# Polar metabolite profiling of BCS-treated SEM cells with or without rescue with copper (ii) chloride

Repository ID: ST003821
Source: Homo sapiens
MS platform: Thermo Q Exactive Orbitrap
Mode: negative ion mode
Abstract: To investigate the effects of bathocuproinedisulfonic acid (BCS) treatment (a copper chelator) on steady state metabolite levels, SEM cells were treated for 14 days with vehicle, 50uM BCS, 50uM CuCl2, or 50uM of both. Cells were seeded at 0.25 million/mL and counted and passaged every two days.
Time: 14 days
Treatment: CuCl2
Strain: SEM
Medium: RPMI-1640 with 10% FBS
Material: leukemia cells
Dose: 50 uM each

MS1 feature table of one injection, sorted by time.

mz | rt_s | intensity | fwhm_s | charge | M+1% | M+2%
580.980 | 484 | 1.5e5 | 15 | - | - | -
248.054 | 484 | 1.3e5 | 10 | - | - | -
293.069 | 485 | 1.4e6 | 8 | 1 | 11 | -
268.018 | 485 | 2.1e5 | 7 | - | - | -
167.021 | 485 | 5.1e5 | 10 | - | - | -
292.072 | 485 | 4.9e5 | 4 | - | - | -
365.013 | 485 | 4.2e5 | 6 | - | - | -
160.842 | 485 | 3.7e5 | 12 | - | - | -
134.895 | 485 | 3.2e5 | 7 | - | - | -
365.085 | 485 | 2.8e5 | 9 | - | - | -
350.042 | 485 | 2.7e5 | 12 | - | - | -
355.069 | 485 | 2.4e5 | 4 | - | - | -
233.047 | 485 | 2.1e5 | 7 | - | - | -
367.069 | 485 | 1.8e5 | 6 | - | - | -
351.055 | 487 | 1.9e6 | 10 | - | - | -
165.098 | 487 | 1.6e6 | 6 | - | - | -
349.014 | 487 | 7.7e5 | 9 | - | - | -
71.014 | 487 | 6.0e5 | 9 | - | - | -
305.023 | 487 | 3.2e5 | 10 | - | - | -
264.061 | 487 | 1.7e5 | 4 | - | - | -
333.069 | 487 | 1.7e5 | 4 | - | - | -
458.041 | 487 | 1.4e5 | 12 | - | - | -
602.960 | 487 | 1.3e5 | 7 | - | - | -
377.053 | 487 | 1.1e5 | 24 | - | - | -
537.068 | 488 | 1.2e5 | 7 | - | - | -
201.052 | 488 | 1.8e6 | 10 | - | - | -
371.029 | 488 | 1.3e6 | 7 | 1 | 22 | -
211.001 | 488 | 9.6e5 | 6 | - | - | -
321.045 | 488 | 5.2e5 | 11 | - | - | -
163.081 | 488 | 5.1e5 | 18 | - | - | -
101.004 | 488 | 4.0e5 | 7 | - | - | -
374.113 | 488 | 3.8e5 | 10 | - | - | -
355.034 | 488 | 3.4e5 | 6 | - | - | -
449.006 | 488 | 3.2e5 | 6 | - | - | -
394.009 | 488 | 2.9e5 | 16 | - | - | -
440.029 | 488 | 2.4e5 | 21 | - | - | -
341.018 | 489 | 1.6e6 | 8 | 1 | 10 | -
373.045 | 489 | 1.1e6 | 6 | 1 | 21 | -
391.001 | 489 | 2.6e5 | 10 | - | - | -
421.011 | 489 | 2.6e5 | 7 | - | - | -
489.055 | 489 | 2.2e5 | 6 | - | - | -
396.023 | 489 | 2.2e5 | 16 | - | - | -
461.060 | 489 | 1.3e5 | 6 | - | - | -
350.017 | 489 | 1.1e5 | 7 | - | - | -
343.034 | 490 | 2.1e6 | 7 | 1 | 10 | -
353.070 | 490 | 1.0e6 | 9 | 1 | 22 | -
199.805 | 490 | 7.4e5 | 12 | - | - | -
195.811 | 490 | 6.8e5 | 13 | - | - | -
164.016 | 490 | 5.9e5 | 12 | - | - | -
325.024 | 490 | 5.7e5 | 6 | - | - | -
353.019 | 490 | 5.4e5 | 4 | - | - | -
162.839 | 490 | 4.1e5 | 16 | - | - | -
367.029 | 490 | 3.9e5 | 8 | - | - | -
278.926 | 490 | 2.6e5 | 3 | - | - | -
451.022 | 490 | 2.5e5 | 6 | - | - | -
418.996 | 490 | 2.4e5 | 9 | - | - | -
367.100 | 490 | 2.3e5 | 6 | - | - | -
487.041 | 490 | 2.2e5 | 6 | - | - | -
288.976 | 490 | 2.2e5 | 3 | - | - | -
539.084 | 490 | 2.0e5 | 6 | - | - | -
459.045 | 491 | 2.9e5 | 4 | - | - | -
431.055 | 491 | 1.4e5 | 7 | - | - | -
197.808 | 491 | 8.2e5 | 35 | - | - | -
135.795 | 491 | 6.7e5 | 9 | - | - | -
166.075 | 491 | 6.2e5 | 13 | - | - | -
134.271 | 491 | 6.2e5 | 9 | - | - | -
295.013 | 491 | 3.9e5 | 7 | - | - | -
222.999 | 491 | 3.7e5 | 9 | - | - | -
352.059 | 491 | 2.5e5 | 10 | - | - | -
294.008 | 491 | 2.4e5 | 4 | - | - | -
277.943 | 491 | 1.8e5 | 4 | - | - | -
314.026 | 492 | 2.7e5 | 7 | - | - | -
309.082 | 493 | 7.9e5 | 10 | - | - | -
192.989 | 493 | 4.6e5 | 10 | - | - | -
300.065 | 493 | 3.7e5 | 12 | - | - | -
279.028 | 494 | 5.1e5 | 9 | - | - | -
308.927 | 494 | 1.5e5 | 6 | - | - | -
164.985 | 494 | 1.6e6 | 12 | - | - | -
135.037 | 494 | 1.5e6 | 13 | - | - | -
185.009 | 494 | 8.2e5 | 12 | - | - | -
324.099 | 494 | 3.4e5 | 7 | - | - | -
165.064 | 494 | 3.1e5 | 12 | - | - | -
342.980 | 495 | 3.7e5 | 6 | - | - | -
567.050 | 495 | 1.2e5 | 7 | - | - | -
263.058 | 495 | 2.0e6 | 7 | - | - | -
117.019 | 495 | 1.9e6 | 10 | - | - | -
331.067 | 495 | 1.5e6 | 8 | 1 | 17 | -
71.014 | 495 | 1.1e6 | 9 | - | - | -
181.072 | 495 | 8.6e5 | 16 | - | - | -
161.026 | 495 | 8.5e5 | 6 | - | - | -
181.992 | 495 | 8.4e5 | 10 | - | - | -
99.009 | 495 | 6.4e5 | 6 | - | - | -
101.005 | 495 | 6.2e5 | 4 | - | - | -
262.061 | 495 | 4.4e5 | 6 | - | - | -
315.057 | 495 | 3.5e5 | 6 | - | - | -
243.051 | 495 | 3.4e5 | 11 | - | - | -
312.072 | 495 | 3.3e5 | 10 | - | - | -
309.211 | 495 | 2.5e5 | 7 | - | - | -
105.008 | 495 | 2.4e5 | 6 | - | - | -
345.067 | 495 | 2.3e5 | 6 | - | - | -
352.014 | 495 | 2.3e5 | 3 | - | - | -
361.078 | 495 | 2.1e5 | 10 | - | - | -
319.995 | 495 | 2.0e5 | 12 | - | - | -
643.007 | 497 | 1.2e5 | 9 | - | - | -
165.049 | 497 | 2.1e6 | 16 | - | - | -
229.035 | 497 | 1.9e6 | 9 | 1 | 12 | -
257.030 | 497 | 1.1e6 | 9 | - | - | -
135.038 | 497 | 7.7e5 | 4 | - | - | -
276.041 | 497 | 7.3e5 | 6 | - | - | -
212.002 | 497 | 6.4e5 | 15 | - | - | -
165.053 | 497 | 5.3e5 | 6 | - | - | -
355.106 | 497 | 5.3e5 | 8 | - | - | -
162.970 | 497 | 4.1e5 | 12 | - | - | -
135.040 | 497 | 3.9e5 | 6 | - | - | -
249.042 | 497 | 3.6e5 | 7 | - | - | -
401.073 | 497 | 2.2e5 | 6 | - | - | -
287.041 | 497 | 1.9e5 | 12 | - | - | -
247.027 | 497 | 1.9e5 | 6 | - | - | -
325.095 | 498 | 6.9e5 | 7 | - | - | -
277.056 | 498 | 5.5e5 | 9 | - | - | -
326.073 | 498 | 4.6e5 | 7 | - | - | -
286.003 | 498 | 3.5e5 | 7 | - | - | -
413.038 | 498 | 2.3e5 | 4 | - | - | -
387.058 | 498 | 1.6e5 | 10 | - | - | -
217.048 | 498 | 1.9e6 | 9 | - | - | -
316.991 | 498 | 1.6e6 | 9 | 1 | 7 | 14
238.007 | 498 | 8.3e5 | 6 | - | - | -
268.018 | 498 | 7.4e5 | 6 | - | - | -
163.031 | 498 | 6.4e5 | 6 | - | - | -
333.063 | 498 | 6.1e5 | 6 | - | - | -
247.046 | 498 | 6.0e5 | 14 | - | - | -
219.046 | 498 | 5.7e5 | 9 | - | - | -
346.992 | 498 | 4.0e5 | 6 | - | - | -
155.000 | 498 | 4.0e5 | 9 | - | - | -
354.068 | 498 | 3.8e5 | 9 | - | - | -
379.069 | 498 | 3.6e5 | 11 | - | - | -
124.988 | 498 | 3.5e5 | 10 | - | - | -
72.943 | 498 | 3.4e5 | 6 | - | - | -
319.067 | 498 | 3.0e5 | 18 | - | - | -
303.036 | 498 | 2.2e5 | 10 | - | - | -
249.992 | 498 | 1.8e5 | 10 | - | - | -
625.952 | 498 | 1.5e5 | 21 | - | - | -
315.985 | 498 | 1.5e5 | 3 | - | - | -
277.943 | 498 | 1.5e5 | 10 | - | - | -
417.066 | 498 | 1.4e5 | 3 | - | - | -
392.976 | 498 | 1.3e5 | 4 | - | - | -
548.040 | 498 | 1.3e5 | 10 | - | - | -
306.015 | 498 | 1.2e5 | 3 | - | - | -
251.041 | 498 | 1.2e5 | 3 | - | - | -
367.008 | 498 | 1.1e5 | 6 | - | - | -
330.980 | 498 | 1.1e5 | 3 | - | - | -
229.976 | 500 | 1.3e6 | 11 | - | - | -
351.093 | 500 | 6.3e5 | 7 | 1 | 28 | 69
291.072 | 500 | 5.4e5 | 12 | 1 | 15 | -
395.019 | 500 | 2.4e5 | 59 | - | - | -
395.008 | 500 | 2.2e5 | 12 | - | - | -
335.002 | 500 | 2.0e5 | 7 | - | - | -
301.057 | 500 | 1.5e5 | 7 | - | - | -
173.009 | 500 | 2.0e6 | 12 | - | - | -
160.025 | 500 | 1.9e6 | 7 | - | - | -
334.059 | 500 | 1.9e6 | 9 | 1 | 24 | -
215.067 | 500 | 1.8e6 | 7 | - | - | -
259.046 | 500 | 1.7e6 | 9 | 1 | 15 | 9
71.014 | 500 | 1.7e6 | 7 | - | - | -
92.928 | 500 | 1.5e6 | 7 | - | - | -
119.035 | 500 | 1.4e6 | 9 | - | - | -
266.998 | 500 | 1.4e6 | 6 | 1 | 4 | -
217.035 | 500 | 1.4e6 | 21 | - | - | -
94.925 | 500 | 1.1e6 | 9 | - | - | -
193.035 | 500 | 1.1e6 | 10 | - | - | -
208.935 | 500 | 1.1e6 | 6 | - | - | -
249.025 | 500 | 1.0e6 | 8 | 1 | 13 | -
72.993 | 500 | 8.6e5 | 7 | - | - | -
216.051 | 500 | 7.4e5 | 7 | - | - | -
207.051 | 500 | 7.0e5 | 9 | - | - | -
396.971 | 500 | 7.0e5 | 9 | - | - | -
118.051 | 500 | 6.8e5 | 9 | - | - | -
261.061 | 500 | 6.5e5 | 7 | - | - | -
199.982 | 500 | 6.5e5 | 12 | - | - | -
226.012 | 500 | 6.2e5 | 4 | - | - | -
205.035 | 500 | 6.0e5 | 7 | - | - | -
251.004 | 500 | 5.7e5 | 4 | - | - | -
189.040 | 500 | 5.5e5 | 12 | - | - | -
289.057 | 500 | 5.1e5 | 8 | - | - | -
263.041 | 500 | 4.9e5 | 8 | - | - | -
198.954 | 500 | 4.6e5 | 4 | - | - | -
155.993 | 500 | 4.5e5 | 24 | - | - | -
316.981 | 500 | 4.5e5 | 6 | - | - | -
329.052 | 500 | 4.5e5 | 9 | 1 | 11 | -
305.051 | 500 | 4.5e5 | 7 | - | - | -
290.069 | 500 | 3.9e5 | 6 | - | - | -
171.030 | 500 | 3.7e5 | 9 | - | - | -
266.002 | 500 | 3.7e5 | 5 | - | - | -
123.999 | 500 | 3.7e5 | 24 | - | - | -
159.030 | 500 | 3.5e5 | 7 | - | - | -
234.062 | 500 | 3.5e5 | 6 | - | - | -
130.015 | 500 | 3.4e5 | 7 | - | - | -
144.030 | 500 | 3.2e5 | 7 | - | - | -
291.036 | 500 | 2.8e5 | 6 | - | - | -
275.041 | 500 | 2.8e5 | 9 | - | - | -
